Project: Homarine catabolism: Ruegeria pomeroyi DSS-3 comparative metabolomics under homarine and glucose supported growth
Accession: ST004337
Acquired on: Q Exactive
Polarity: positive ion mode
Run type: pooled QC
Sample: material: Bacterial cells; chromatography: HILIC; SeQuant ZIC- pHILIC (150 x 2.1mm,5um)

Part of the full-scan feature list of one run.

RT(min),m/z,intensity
6.69,89.0715,1.1e6
6.69,124.0871,1.0e6
6.69,110.0716,1.0e6
6.69,137.0822,9.3e5
6.69,115.0869,8.5e5
6.69,117.0661,7.8e5
6.69,199.1270,7.3e5
6.69,103.0870,7.3e5
6.69,154.0975,7.0e5
6.69,151.0977,7.0e5
6.69,122.0715,6.0e5
6.69,145.0972,5.9e5
6.69,136.0870,5.4e5
6.69,111.0920,5.0e5
6.69,113.0712,5.0e5
6.69,126.1027,4.9e5
6.69,139.0978,4.9e5
6.69,84.0563,4.7e5
6.69,127.0868,4.7e5
6.69,128.0820,4.5e5
6.69,126.0664,4.4e5
6.69,99.0670,4.3e5
6.69,123.0667,3.8e5
6.69,125.0824,3.8e5
6.69,99.0558,3.4e5
6.69,114.0665,3.2e5
6.69,75.0560,3.2e5
6.69,100.0510,3.1e5
6.69,87.0559,2.9e5
6.69,156.0769,2.8e5
6.69,163.0978,2.7e5
6.69,125.0711,2.5e5
6.69,152.0819,2.5e5
6.69,150.1026,2.4e5
6.69,99.0921,2.3e5
6.69,129.1024,2.1e5
6.69,81.0454,1.9e5
6.79,137.0459,4.7e5
6.87,62.0608,1.8e5
6.97,90.0919,7.2e5
